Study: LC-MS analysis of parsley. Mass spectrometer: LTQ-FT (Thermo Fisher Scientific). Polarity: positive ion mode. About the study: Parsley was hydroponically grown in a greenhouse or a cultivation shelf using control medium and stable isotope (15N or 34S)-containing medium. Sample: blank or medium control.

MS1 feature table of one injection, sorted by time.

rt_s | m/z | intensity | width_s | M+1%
3841 | 614.3266 | 1.6e4 | 13 | -
3841 | 552.8974 | 1.4e4 | 13 | -
3841 | 691.1141 | 1.3e4 | 13 | -
3841 | 789.8397 | 7.8e3 | 7 | -
3841 | 1105.7628 | 6.1e3 | 11 | -
3841 | 394.9284 | 5.6e3 | 43 | -
3841 | 921.4806 | 5.4e3 | 11 | -
3844 | 502.6340 | 9.0e3 | 9 | -
3844 | 1382.1752 | 6.4e3 | 22 | -
3844 | 460.7509 | 5.3e3 | 24 | -
3848 | 614.3446 | 1.5e4 | 7 | -
3848 | 552.9151 | 1.3e4 | 15 | -
3848 | 324.2068 | 1.2e4 | 30 | 28
3852 | 614.2763 | 1.4e4 | 9 | -
3852 | 552.8516 | 1.3e4 | 13 | -
3852 | 552.8664 | 1.2e4 | 26 | -
3852 | 359.2609 | 5.8e3 | 128 | -
3854 | 614.3010 | 1.4e4 | 13 | -
3854 | 691.0902 | 1.2e4 | 11 | -
3854 | 552.8763 | 1.2e4 | 17 | -
3854 | 502.6148 | 7.4e3 | 35 | -
3854 | 789.8148 | 7.3e3 | 13 | -
3857 | 614.2906 | 1.3e4 | 15 | -
3857 | 502.6057 | 8.4e3 | 22 | -
3857 | 357.2454 | 5.9e3 | 35 | -
3861 | 368.6028 | 5.3e3 | 28 | -
3863 | 341.2504 | 1.3e4 | 56 | -
3863 | 614.3088 | 1.2e4 | 19 | -
3863 | 552.8798 | 9.3e3 | 19 | -
3863 | 502.6295 | 8.5e3 | 19 | -
3863 | 355.2297 | 5.6e3 | 24 | -
3865 | 614.3207 | 1.3e4 | 22 | -
3865 | 691.1045 | 1.2e4 | 15 | -
3865 | 789.8283 | 6.4e3 | 15 | -
3867 | 691.1203 | 1.4e4 | 28 | -
3867 | 1105.7710 | 6.7e3 | 30 | -
3867 | 425.3107 | 5.4e3 | 24 | -
3870 | 614.3316 | 1.6e4 | 26 | -
3870 | 552.9002 | 1.5e4 | 26 | -
3870 | 502.6376 | 9.7e3 | 32 | -
